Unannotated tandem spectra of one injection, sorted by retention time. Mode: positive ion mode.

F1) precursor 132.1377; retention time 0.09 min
(58.0647 13%),(72.0778 5%),(86.0936 100%),(90.0877 7%),(100.1083 7%),(114.1231 7%),(115.0812 14%),(115.1323 6%)

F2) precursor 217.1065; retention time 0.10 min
(59.0627 3%),(88.1148 5%),(98.9762 41%),(139.0091 3%),(155.0708 4%),(157.0173 20%),(158.0119 9%),(158.0995 3%)
(173.0813 5%),(217.1051 100%)

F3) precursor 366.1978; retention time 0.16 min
(88.1091 38%),(201.0376 12%),(223.0980 6%),(279.0811 100%),(282.1703 6%),(324.1806 4%)

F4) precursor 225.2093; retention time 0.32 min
(60.0807 7%),(88.1090 24%),(102.1234 100%)

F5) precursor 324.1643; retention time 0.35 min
(193.1322 19%),(236.1373 38%),(242.0076 3%),(242.0995 5%),(253.1656 4%),(263.9884 7%),(264.1348 4%),(279.1469 5%)
(289.1670 4%),(324.1673 100%)

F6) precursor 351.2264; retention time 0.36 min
(104.9932 55%),(186.9955 100%),(268.9987 99%)

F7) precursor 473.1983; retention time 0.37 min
(186.9948 2%),(269.0005 2%),(361.0629 3%),(371.1159 2%),(391.1389 6%),(413.0052 3%),(413.1197 2%),(413.2624 2%)
(413.2771 2%),(473.1925 100%)

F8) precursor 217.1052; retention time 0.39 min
(111.0434 1%),(135.0032 14%),(142.1048 3%),(155.0753 1%),(157.0188 1%),(173.0809 1%),(182.1300 3%),(199.1485 1%)
(200.1450 14%),(217.1047 100%)

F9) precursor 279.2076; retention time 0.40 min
(98.9747 29%),(123.1167 12%),(140.0701 5%),(149.0236 20%),(158.9959 17%),(159.0318 15%),(201.0467 11%),(206.1175 39%)
(219.0907 7%),(279.2068 100%)

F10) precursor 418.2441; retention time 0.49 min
(111.0441 7%),(129.0537 17%),(183.1021 10%),(201.1107 46%),(255.1600 6%),(329.1592 13%),(376.2646 7%),(387.1774 10%)
(401.2155 88%),(418.2399 100%)

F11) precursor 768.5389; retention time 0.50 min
(376.2591 100%),(393.2859 78%),(751.5110 19%),(768.5376 22%)

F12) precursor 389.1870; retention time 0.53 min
(105.0718 40%),(106.0737 17%),(107.0772 6%),(107.0862 3%),(121.0622 5%),(122.0698 3%),(269.1395 3%),(371.1899 8%)
(372.1933 7%),(389.1860 100%)

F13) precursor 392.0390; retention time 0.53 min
(149.0242 69%),(150.0287 46%),(167.0334 22%),(168.0423 21%),(271.9388 27%),(308.2023 29%),(374.2435 33%),(375.2470 100%)
(375.2757 11%),(376.2576 48%)

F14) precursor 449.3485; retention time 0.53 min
(74.0986 12%),(302.1863 1%),(376.2610 12%),(432.1712 1%),(449.3495 100%)

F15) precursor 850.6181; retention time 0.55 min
(376.2621 12%),(475.3661 100%),(850.6141 12%)

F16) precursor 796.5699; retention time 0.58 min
(376.2595 33%),(409.1619 100%),(410.1660 95%),(421.3177 77%),(796.5683 9%)

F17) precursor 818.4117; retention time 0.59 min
(119.0859 11%),(281.1381 6%),(387.1817 25%),(404.2072 17%),(415.2121 100%),(432.2378 56%),(818.4149 40%)

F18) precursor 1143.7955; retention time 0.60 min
(376.2599 65%),(393.2868 100%),(751.5103 32%),(768.5380 87%),(1143.7906 25%)

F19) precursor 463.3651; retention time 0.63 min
(88.1139 67%),(376.2603 15%),(463.3645 100%)

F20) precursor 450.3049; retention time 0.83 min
(59.0637 6%),(98.9851 13%),(119.0863 32%),(208.9529 15%),(210.9480 11%),(320.9160 17%),(322.9207 16%),(406.2304 19%)
(432.8857 100%),(433.1816 84%)

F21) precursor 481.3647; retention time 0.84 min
(88.1125 13%),(89.1186 6%),(256.9595 2%),(360.9285 1%),(376.2519 2%),(394.2407 2%),(421.2253 4%),(464.2396 2%)
(479.8281 2%),(481.3643 100%)

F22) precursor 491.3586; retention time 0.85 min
(59.0640 6%),(100.1138 4%),(308.1988 14%),(351.1339 4%),(374.2484 12%),(392.2544 48%),(430.8917 2%),(431.1908 2%)
(433.2365 2%),(491.3605 100%)

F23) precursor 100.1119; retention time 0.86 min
(55.0570 100%),(83.0867 88%),(100.1141 83%)

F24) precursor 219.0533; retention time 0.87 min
(54.9885 5%),(98.9764 100%),(158.9988 18%),(159.0340 37%),(203.1417 8%),(219.0566 6%)

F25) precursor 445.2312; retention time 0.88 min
(59.0624 14%),(102.1291 5%),(202.9630 3%),(340.9740 3%),(353.1971 3%),(385.0045 4%),(428.2894 3%),(428.3102 2%)
(428.3755 4%),(445.2342 100%)

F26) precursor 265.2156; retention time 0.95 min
(103.0057 22%),(145.0542 18%),(149.0189 27%),(159.1148 21%),(205.0409 19%),(205.0813 19%),(205.1112 23%),(229.1898 22%)
(247.2015 35%),(265.2134 100%)

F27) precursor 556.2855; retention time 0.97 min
(119.0862 5%),(371.2278 14%),(393.1443 22%),(433.1826 8%),(511.2232 100%),(556.2827 58%)

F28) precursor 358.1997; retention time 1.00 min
(88.1135 8%),(229.0425 4%),(256.9636 56%),(313.1435 8%),(341.0926 100%),(358.2026 29%)

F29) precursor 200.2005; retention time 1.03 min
(54.9888 9%),(71.9549 4%),(98.9764 100%),(140.0015 20%),(158.9962 9%),(159.0319 14%),(183.0977 5%),(200.2013 29%)

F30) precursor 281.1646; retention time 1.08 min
(57.0715 9%),(149.0227 55%),(150.0266 80%),(151.0286 100%),(160.9936 8%),(206.0921 6%),(207.0920 18%),(225.1006 5%)
(239.1572 5%),(281.1666 42%)

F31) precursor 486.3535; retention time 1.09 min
(88.1150 47%),(100.1129 34%),(100.1273 6%),(383.1217 9%),(387.1824 14%),(469.1608 5%),(469.2113 7%),(486.3536 100%)

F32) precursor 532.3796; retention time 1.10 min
(133.0854 5%),(233.1945 5%),(277.2194 14%),(321.2354 8%),(403.2393 5%),(435.3646 12%),(452.3941 4%),(489.2617 6%)
(515.3558 45%),(532.3829 100%)

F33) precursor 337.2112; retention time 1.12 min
(59.0622 100%),(158.9935 5%),(216.9507 4%),(236.1379 11%),(254.1557 5%),(279.0987 11%),(337.2120 60%)

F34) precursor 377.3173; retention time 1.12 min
(214.9507 4%),(256.9646 100%),(261.0428 6%),(304.2263 12%),(317.0193 8%),(377.3173 47%)

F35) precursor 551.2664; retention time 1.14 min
(59.0640 10%),(119.0511 2%),(119.0872 5%),(123.0794 2%),(273.2693 6%),(399.1745 5%),(400.1794 3%),(533.2339 2%)
(534.2599 24%),(551.2673 100%)

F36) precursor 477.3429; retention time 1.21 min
(88.1140 22%),(102.1292 42%),(306.1758 5%),(390.2383 100%),(394.2274 7%),(462.2817 6%)

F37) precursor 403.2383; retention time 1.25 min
(59.0627 33%),(88.1122 16%),(236.9328 13%),(255.1215 9%),(280.9298 56%),(280.9597 9%),(342.9437 14%),(343.1790 14%)
(385.3484 18%),(403.2420 100%)

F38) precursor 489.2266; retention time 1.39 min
(105.0718 14%),(119.0486 6%),(211.0653 6%),(369.0352 9%),(369.1741 18%),(390.8453 6%),(392.3345 9%),(409.3669 14%)
(472.3387 18%),(489.2247 100%)

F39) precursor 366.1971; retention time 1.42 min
(88.1129 43%),(201.0486 7%),(279.0944 100%),(348.2909 4%),(349.2896 10%),(366.2024 33%)

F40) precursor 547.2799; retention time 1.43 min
(59.0648 11%),(133.0872 8%),(184.0728 9%),(247.2061 6%),(291.2363 6%),(292.2360 10%),(383.1429 6%),(404.2415 16%)
(530.3779 100%),(547.2815 80%)

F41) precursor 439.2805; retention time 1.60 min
(59.0627 7%),(113.0008 7%),(169.0286 22%),(239.1455 9%),(240.1534 8%),(327.2907 100%),(373.2079 20%),(421.2540 28%)
(421.2768 35%),(422.3643 11%)

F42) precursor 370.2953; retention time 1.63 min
(88.1108 50%),(100.1145 19%),(121.0671 21%),(133.0864 14%),(165.0906 20%),(227.1293 100%),(283.1874 22%),(352.2159 20%)
(353.2718 33%),(370.3001 63%)

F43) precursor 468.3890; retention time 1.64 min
(88.1182 2%),(89.0618 5%),(133.0869 8%),(177.1113 4%),(283.1767 36%),(451.3541 11%),(451.3752 13%),(468.3856 100%)

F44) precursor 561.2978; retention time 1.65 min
(59.0640 12%),(262.2231 9%),(501.1399 14%),(501.1779 5%),(501.1918 9%),(501.2111 4%),(543.1897 4%),(544.3979 5%)
(544.4234 6%),(561.2931 100%)

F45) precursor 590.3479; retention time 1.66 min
(88.1128 26%),(486.1486 7%),(493.3973 1%),(493.4153 1%),(510.4231 2%),(510.4453 4%),(530.1650 2%),(573.3932 3%)
(590.3481 100%)

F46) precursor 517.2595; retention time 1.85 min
(105.0685 9%),(119.0869 27%),(133.0633 10%),(263.1389 6%),(351.1876 8%),(397.1554 6%),(456.9582 6%),(458.2867 9%)
(500.3933 4%),(517.2562 100%)

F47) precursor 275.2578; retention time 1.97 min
(88.1157 18%),(98.9765 12%),(113.9514 61%),(130.9826 6%),(131.0876 6%),(154.9766 77%),(155.0020 15%),(215.0201 16%)
(215.0327 55%),(256.9611 100%)

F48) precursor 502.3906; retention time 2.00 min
(100.1115 26%),(367.1869 2%),(367.2113 2%),(368.2007 13%),(442.2359 6%),(443.2578 5%),(459.2542 2%),(485.3315 2%)
(485.3557 2%),(502.3882 100%)

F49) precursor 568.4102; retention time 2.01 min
(184.0732 13%),(492.3442 7%),(510.3551 100%),(568.4073 14%)

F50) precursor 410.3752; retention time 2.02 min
(59.0631 34%),(88.1137 8%),(132.1397 7%),(149.0220 11%),(262.9808 13%),(336.2583 19%),(369.2136 6%),(375.2642 6%)
(393.2556 14%),(410.3766 100%)

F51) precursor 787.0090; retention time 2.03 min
(473.2652 18%),(532.3383 100%),(533.3367 5%),(787.0097 19%)

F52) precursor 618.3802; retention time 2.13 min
(88.1131 13%),(454.2291 2%),(474.2631 2%),(533.3450 8%),(557.4407 4%),(558.4421 56%),(576.4512 9%),(618.3799 100%)

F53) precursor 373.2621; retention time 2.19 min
(295.1945 100%),(355.2121 14%),(355.2367 5%),(356.1046 7%),(356.2831 4%)

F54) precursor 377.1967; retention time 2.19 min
(256.9661 12%),(295.1938 63%),(304.8975 4%),(313.2085 5%),(317.1859 4%),(336.2197 7%),(377.1979 100%)

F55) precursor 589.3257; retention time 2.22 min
(59.0632 8%),(468.1647 5%),(469.1627 11%),(504.0894 1%),(529.0626 2%),(529.1811 1%),(529.2122 4%),(529.3369 1%)
(587.4123 1%),(589.3236 100%)

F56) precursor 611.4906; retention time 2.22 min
(295.1946 100%),(355.2205 4%),(551.4344 85%)

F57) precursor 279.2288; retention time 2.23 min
(98.9761 86%),(149.0230 100%),(158.9962 46%),(159.0327 53%),(201.0469 41%),(205.0853 11%),(219.0550 19%),(219.0911 13%)

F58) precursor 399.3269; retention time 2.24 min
(143.0121 5%),(199.0710 16%),(279.2157 100%),(281.1271 5%),(298.1989 6%),(299.1592 19%),(299.1778 9%),(339.2361 26%)
(339.2734 22%),(357.2861 5%)

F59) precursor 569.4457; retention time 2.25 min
(184.0740 35%),(313.1162 34%),(449.2101 51%),(449.2550 61%),(468.1416 48%),(468.1614 100%),(509.2455 65%),(509.3005 65%)
(511.3522 43%),(552.1504 34%)

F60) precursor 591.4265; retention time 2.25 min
(413.1576 28%),(471.1398 8%),(531.1146 16%),(533.3525 100%),(573.4125 54%)

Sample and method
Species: Mus musculus
Enos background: +/+
Genotype: db/db
Material: retina
Health: diabetic
Dataset: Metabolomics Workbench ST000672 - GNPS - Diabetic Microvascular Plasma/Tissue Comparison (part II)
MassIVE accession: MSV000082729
